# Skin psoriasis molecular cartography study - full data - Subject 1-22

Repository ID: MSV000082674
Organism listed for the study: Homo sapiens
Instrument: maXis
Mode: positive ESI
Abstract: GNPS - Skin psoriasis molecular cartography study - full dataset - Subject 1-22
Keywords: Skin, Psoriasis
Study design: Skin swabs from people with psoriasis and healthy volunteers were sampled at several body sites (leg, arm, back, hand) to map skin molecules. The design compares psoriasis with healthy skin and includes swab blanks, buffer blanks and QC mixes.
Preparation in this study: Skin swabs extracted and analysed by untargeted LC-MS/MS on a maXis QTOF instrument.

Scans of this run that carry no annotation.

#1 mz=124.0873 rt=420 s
80.0360 | 335
84.0457 | 311
95.9781 | 219
100.0332 | 463
124.0854 | 999

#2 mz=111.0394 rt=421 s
78.9530 | 253
83.0681 | 138
87.0028 | 500
88.0005 | 398
88.0239 | 456
89.9375 | 65
97.0134 | 999
98.0064 | 348
99.0127 | 333
100.0261 | 514
102.0343 | 470
103.8698 | 138
106.0122 | 478
108.0163 | 586
109.0187 | 449

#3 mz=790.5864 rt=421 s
133.0843 | 590
134.0930 | 999
259.9683 | 879
261.0657 | 433
301.1847 | 458
304.7834 | 325
305.1966 | 674
347.9050 | 879
397.8021 | 361
417.1874 | 506
423.3862 | 650
476.8160 | 578
481.9477 | 566
485.2833 | 578
494.9921 | 650
515.9391 | 337
540.0518 | 409
593.1492 | 566
595.6743 | 421
603.8777 | 747
659.4125 | 482
679.4251 | 530
720.3318 | 421
737.7009 | 530
744.4384 | 711
745.6865 | 397
748.0389 | 337
758.7938 | 506

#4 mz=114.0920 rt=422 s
114.0926 | 999

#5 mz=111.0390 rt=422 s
87.0050 | 464
88.0223 | 952
96.0073 | 559
97.0297 | 543
99.0115 | 999
100.0320 | 527
100.0618 | 165
104.9077 | 338
104.9525 | 409
109.0154 | 165
109.0340 | 582

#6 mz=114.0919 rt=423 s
114.0922 | 999
114.4895 | 138

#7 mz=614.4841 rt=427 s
125.0295 | 322
133.0797 | 311
173.0805 | 215
239.1515 | 231
307.2175 | 328
311.2622 | 204
316.2130 | 107
349.0330 | 263
384.0534 | 252
393.3144 | 215
398.0835 | 134
399.8902 | 166
403.8715 | 242
410.7521 | 215
413.3711 | 91
415.2566 | 532
416.2579 | 193
417.3334 | 156
433.8106 | 215
486.7776 | 145
521.6442 | 129
597.4732 | 166
597.5872 | 226
598.4671 | 279
598.7784 | 102
610.5641 | 145
612.2945 | 156
614.4906 | 999

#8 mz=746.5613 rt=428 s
117.0950 | 347
125.1318 | 200
133.0869 | 358
144.0359 | 210
183.2073 | 331
184.0694 | 210
190.0453 | 221
221.1324 | 205
234.8455 | 310
260.9500 | 279
289.9172 | 237
295.9394 | 210
311.1255 | 210
353.2087 | 152
365.1971 | 168
386.8948 | 168
415.0542 | 273
470.3525 | 321
475.8352 | 263
484.7927 | 147
547.3337 | 284
624.7236 | 221
629.6124 | 189
692.5455 | 179
729.5163 | 158
731.7463 | 152
744.5520 | 200
746.5625 | 999

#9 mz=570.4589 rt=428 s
91.9794 | 257
99.1195 | 283
133.0858 | 999
177.1146 | 398
257.1234 | 40
272.8621 | 189
327.1767 | 196
336.8625 | 209
371.1630 | 283
371.2228 | 594
372.2323 | 297
374.9681 | 155
394.9681 | 371
400.7653 | 331
403.7836 | 270
406.8413 | 338
466.1840 | 338
507.8028 | 216
523.6666 | 277
524.8182 | 250
531.4929 | 378
537.5090 | 236
538.0023 | 257
570.4556 | 506

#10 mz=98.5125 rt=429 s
79.0184 | 959
87.0037 | 986
88.0228 | 868
96.0073 | 999
97.0111 | 776

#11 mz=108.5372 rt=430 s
87.0093 | 431
98.5110 | 999

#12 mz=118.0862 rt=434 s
74.9563 | 18
118.0860 | 999

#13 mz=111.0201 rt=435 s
87.0037 | 819
93.0425 | 807
97.0287 | 628
99.0117 | 960
100.0261 | 320
101.0127 | 935
106.0166 | 999

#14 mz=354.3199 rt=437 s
80.9509 | 565
90.9754 | 408
116.9186 | 235
135.1007 | 365
163.1145 | 374
166.1294 | 513
183.0969 | 313
231.8088 | 148
288.9261 | 304
290.3064 | 252
301.0947 | 521
301.9197 | 530
313.2996 | 999
325.9371 | 374
327.8168 | 122
330.6809 | 287
331.3017 | 391
332.3169 | 400
333.9715 | 304
337.2455 | 487

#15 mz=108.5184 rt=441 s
97.5102 | 730
98.0112 | 634
98.5108 | 999
100.5077 | 703
102.0563 | 513

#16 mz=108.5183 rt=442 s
77.9967 | 516
86.0025 | 484
87.0037 | 151
98.0131 | 999
98.0299 | 143
107.0112 | 317

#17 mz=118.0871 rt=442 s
117.8102 | 265
118.0856 | 999

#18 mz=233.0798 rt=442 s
80.9455 | 412
169.0865 | 367
173.0804 | 348
179.0948 | 715
189.9986 | 568
214.8833 | 73
217.1301 | 394
233.0790 | 999

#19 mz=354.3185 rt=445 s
90.9735 | 403
95.0164 | 377
99.0621 | 517
111.1176 | 438
117.0713 | 456
120.9903 | 657
131.0896 | 526
154.0826 | 219
170.1455 | 473
195.1407 | 675
230.1561 | 166
240.8483 | 324
241.8922 | 386
264.2680 | 324
286.8719 | 254
295.2830 | 386
300.8740 | 307
313.2855 | 438
313.3700 | 482
331.2054 | 359
331.3131 | 447
332.3061 | 140
332.3315 | 456
338.3564 | 342
352.3348 | 543
352.6894 | 254
354.3149 | 999

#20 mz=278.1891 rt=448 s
90.9735 | 558
97.9945 | 661
105.0685 | 940
133.0979 | 822
134.9991 | 485
157.0306 | 514
164.9324 | 455
193.0966 | 734
194.9464 | 543
195.9803 | 470
201.8681 | 720
210.9153 | 705
215.0874 | 808
220.9283 | 646
233.1386 | 999
242.8640 | 822
248.8675 | 617

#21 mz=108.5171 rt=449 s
86.0071 | 674
90.9451 | 999
98.0102 | 651

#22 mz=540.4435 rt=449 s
89.0629 | 365
91.9546 | 301
133.0855 | 275
140.0720 | 301
142.1573 | 143
164.1038 | 349
177.1183 | 307
237.0899 | 264
238.7611 | 380
243.1151 | 148
246.9582 | 196
256.8301 | 164
283.1735 | 301
291.9686 | 153
327.2021 | 243
328.2058 | 491
352.9920 | 254
385.8435 | 227
398.8572 | 137
407.1981 | 159
438.2314 | 137
447.7753 | 233
497.1702 | 196
501.4969 | 333
515.8033 | 291
523.4314 | 227
538.5787 | 206
540.4414 | 999

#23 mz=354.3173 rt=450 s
78.0037 | 557
99.0739 | 168
109.1046 | 530
111.1155 | 530
111.1302 | 300
117.0713 | 460
125.0962 | 345
131.0919 | 433
132.0861 | 336
141.0737 | 460
159.9664 | 310
228.8641 | 97
233.8776 | 362
265.2157 | 195
266.0289 | 424
294.9073 | 460
297.7133 | 203
331.3075 | 310
332.2336 | 124
333.3179 | 248
337.1944 | 106
349.3113 | 999
350.3376 | 557
354.3211 | 654

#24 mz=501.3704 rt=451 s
158.9647 | 260
179.1161 | 331
184.8928 | 71
220.9372 | 296
230.9621 | 165
232.8997 | 183
252.8789 | 77
281.0931 | 207
284.1712 | 230
288.9126 | 272
296.8701 | 177
302.8600 | 301
315.2379 | 35
334.8367 | 213
364.8931 | 219
372.8882 | 301
409.9424 | 165
439.8391 | 266
473.7773 | 95
480.3904 | 106
491.5433 | 100
501.3723 | 999

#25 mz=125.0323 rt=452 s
82.9793 | 999
125.0295 | 405

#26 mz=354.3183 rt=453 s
99.0621 | 307
131.0896 | 394
147.0915 | 473
150.9305 | 552
173.9944 | 543
179.1427 | 386
182.0118 | 53
216.9193 | 386
226.2761 | 96
226.8387 | 587
226.9464 | 482
226.9824 | 254
253.2300 | 543
261.2261 | 342
288.9160 | 289
313.2926 | 307
314.2997 | 237
331.3030 | 999
332.3072 | 850
332.9334 | 175
334.1933 | 289
337.3150 | 315
343.2888 | 193
349.3077 | 324
351.3207 | 517

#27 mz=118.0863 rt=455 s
116.9744 | 298
117.0626 | 239
117.1422 | 80
118.0866 | 999

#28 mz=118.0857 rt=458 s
114.4574 | 187
118.0870 | 999

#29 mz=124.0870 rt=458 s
105.0480 | 242
124.0864 | 999

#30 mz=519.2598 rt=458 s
133.1046 | 139
201.0496 | 61
233.1118 | 115
251.0452 | 109
252.0478 | 96
265.1408 | 170
275.8943 | 80
307.1138 | 139
313.2745 | 205
363.1706 | 125
364.1752 | 80
403.0361 | 115
461.1875 | 130
476.3157 | 146
480.8037 | 125
507.4972 | 184
517.3716 | 107
519.2563 | 999

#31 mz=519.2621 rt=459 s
156.9583 | 150
247.1360 | 80
251.0421 | 103
252.0542 | 106
325.1190 | 68
334.9492 | 92
364.0047 | 87
364.1716 | 146
379.7561 | 85
386.0305 | 132
402.8049 | 52
411.0497 | 139
419.2397 | 78
420.2253 | 82
461.2518 | 96
473.2318 | 89
474.2270 | 96
475.3117 | 150
476.3073 | 85
504.2334 | 71
506.8885 | 45
517.3705 | 101
519.2567 | 999

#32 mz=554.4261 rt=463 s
90.9755 | 162
133.1141 | 190
183.0916 | 111
184.8929 | 156
185.8890 | 144
200.8612 | 135
219.1209 | 175
249.1249 | 96
274.8788 | 108
288.9432 | 147
298.8329 | 117
319.9357 | 175
339.1359 | 126
397.0450 | 102
414.8518 | 93
414.9125 | 96
421.8862 | 120
440.8155 | 99
450.9276 | 126
509.3923 | 99
510.3954 | 175
512.0945 | 105
518.6519 | 93
529.0027 | 114
537.4124 | 108
551.8264 | 108
552.7841 | 162
554.4224 | 999

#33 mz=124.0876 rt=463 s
123.7436 | 219
124.0313 | 229
124.0870 | 999
124.1664 | 99
124.2018 | 57
124.3503 | 151

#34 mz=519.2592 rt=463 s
127.9203 | 47
138.9755 | 320
287.9607 | 265
296.0558 | 351
307.1131 | 258
336.0604 | 406
350.9185 | 289
358.7712 | 343
363.1712 | 250
418.8050 | 47
421.1026 | 101
421.1761 | 367
430.7521 | 297
455.7486 | 297
475.2998 | 375
477.2978 | 297
490.8256 | 226
507.4983 | 585
508.0000 | 468
515.2935 | 336
516.3546 | 359
517.3626 | 375
519.2575 | 999

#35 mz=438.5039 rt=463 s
115.1136 | 999
128.9521 | 561
132.9857 | 671
134.9669 | 192
184.8929 | 739
185.1228 | 547
200.0618 | 410
267.1165 | 479
269.1673 | 370
276.9426 | 383
341.1377 | 438
381.8865 | 588
416.2296 | 602
419.8023 | 876
438.5023 | 438

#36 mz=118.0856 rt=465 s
100.0201 | 397
118.0863 | 999

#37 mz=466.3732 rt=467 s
99.1155 | 593
133.0848 | 601
173.0046 | 313
179.0895 | 398
237.1052 | 406
239.1471 | 686
240.1299 | 719
249.1435 | 296
250.8660 | 313
251.9693 | 398
265.2092 | 203
266.9278 | 491
275.0005 | 330
312.7579 | 449
333.9243 | 381
337.8518 | 372
353.1674 | 474
367.8344 | 313
386.8867 | 423
404.8306 | 305
421.3429 | 626
422.3530 | 339
436.7343 | 212
448.7643 | 440
449.3877 | 279
451.3917 | 372
466.3745 | 999

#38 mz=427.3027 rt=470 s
135.0038 | 295
206.8928 | 288
216.1617 | 409
242.8424 | 340
243.9713 | 340
262.0493 | 166
284.1546 | 371
302.2515 | 424
322.7866 | 333
327.2162 | 356
359.8676 | 197
376.9570 | 363
425.2932 | 394
427.3016 | 999

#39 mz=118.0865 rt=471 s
117.9570 | 195
118.0869 | 999
118.1082 | 249
118.3546 | 63

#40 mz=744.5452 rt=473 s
128.9566 | 30
133.0796 | 267
136.0707 | 313
184.0713 | 222
184.8874 | 35
197.2207 | 267
205.1180 | 298
224.9742 | 217
237.9907 | 207
289.9679 | 187
301.1431 | 278
359.2080 | 207
418.7722 | 267
438.1731 | 313
447.2833 | 182
497.2721 | 172
535.8510 | 136
621.3442 | 222
625.3148 | 267
629.0188 | 116
647.7939 | 202
662.2022 | 141
676.5673 | 222
744.5458 | 999

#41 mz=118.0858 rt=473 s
118.0869 | 999
118.1536 | 166

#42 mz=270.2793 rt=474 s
171.0855 | 105
185.1064 | 121
227.1711 | 206
233.1152 | 129
251.1747 | 201
255.1729 | 127
270.2798 | 999

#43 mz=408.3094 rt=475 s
81.0189 | 379
129.9903 | 379
150.0940 | 342
151.1553 | 333
178.1145 | 462
186.0516 | 351
206.1557 | 389
209.1464 | 426
216.9164 | 305
220.1679 | 546
220.8782 | 379
221.1721 | 370
233.0727 | 259
236.1695 | 518
249.1718 | 444
250.1801 | 666
251.1779 | 999
267.1767 | 324
299.7854 | 259
321.1956 | 361
323.8124 | 370
329.2150 | 389
334.3023 | 259
340.7925 | 305
362.2957 | 518
372.7885 | 370
380.3766 | 287
391.3455 | 462

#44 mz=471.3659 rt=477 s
151.0113 | 93
177.1133 | 144
199.0005 | 65
200.9572 | 90
266.8828 | 172
284.8188 | 107
316.7933 | 67
372.3247 | 95
403.0134 | 95
434.6644 | 76
456.1650 | 56
467.9159 | 76
468.3546 | 130
469.3748 | 58
471.3644 | 999

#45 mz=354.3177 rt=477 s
90.9736 | 583
112.0649 | 509
115.0583 | 426
126.0655 | 416
131.0898 | 240
147.0869 | 564
191.0856 | 407
217.0807 | 333
218.0806 | 527
218.9269 | 398
242.8489 | 342
244.0896 | 379
271.9436 | 314
286.8421 | 416
297.9026 | 481
313.2860 | 305
316.1461 | 120
330.8803 | 296
331.2957 | 879
331.3289 | 527
331.8248 | 314
332.3066 | 416
333.3076 | 472
338.3459 | 370
349.3082 | 361
354.3135 | 999

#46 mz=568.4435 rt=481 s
133.0858 | 221
160.9991 | 221
162.9016 | 182
190.0153 | 163
201.9785 | 178
205.0869 | 225
218.9180 | 163
226.9497 | 201
242.2481 | 194
264.2754 | 260
282.2897 | 182
292.2950 | 155
310.3091 | 205
327.2040 | 201
327.2272 | 263
328.2276 | 225
366.7757 | 155
369.7971 | 244
399.8984 | 217
430.9173 | 159
503.8819 | 174
523.9626 | 155
548.5625 | 151
549.5361 | 248
551.4437 | 166
552.4432 | 166
566.1446 | 155
568.4465 | 999

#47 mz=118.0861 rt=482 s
108.5137 | 132
118.0879 | 999

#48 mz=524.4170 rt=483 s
107.0709 | 366
133.0902 | 419
141.1659 | 256
155.1754 | 335
177.1104 | 235
184.8875 | 387
195.1103 | 309
252.8948 | 277
257.2477 | 256
283.1680 | 492
290.9132 | 282
299.1147 | 220
337.1070 | 330
344.8488 | 214
382.3329 | 356
383.3330 | 303
393.8271 | 319
397.8535 | 256
450.9444 | 335
479.3716 | 277
479.4064 | 413
507.3776 | 214
511.4918 | 235
519.7888 | 225
521.3899 | 230
522.3754 | 251
522.5935 | 261
524.4149 | 999

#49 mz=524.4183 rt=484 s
80.9492 | 318
133.0942 | 370
133.1006 | 437
238.9732 | 106
242.8424 | 331
252.8727 | 251
283.1808 | 331
286.8553 | 291
313.2787 | 238
347.0747 | 298
381.3350 | 232
393.2040 | 199
413.1125 | 212
479.3847 | 377
480.4081 | 331
484.7271 | 238
507.4081 | 271
512.2609 | 93
524.4119 | 999

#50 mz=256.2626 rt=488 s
90.9754 | 999
95.0164 | 720
109.1005 | 644
116.9702 | 516
123.1208 | 569
188.0255 | 569
194.8715 | 473
233.8960 | 419
239.2037 | 494
249.9130 | 408
251.9234 | 752

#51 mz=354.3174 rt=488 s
95.0184 | 531
117.0735 | 272
125.1452 | 392
141.1187 | 240
157.0831 | 253
165.0934 | 247
166.9890 | 329
180.0112 | 341
181.1921 | 152
216.9165 | 316
218.1802 | 335
226.9495 | 70
226.9735 | 354
233.0121 | 152
271.8909 | 38
288.9195 | 367
313.2716 | 266
314.2928 | 183
327.9754 | 38
331.3032 | 619
332.3135 | 221
333.1004 | 297
333.3072 | 266
349.3155 | 266
354.3175 | 999
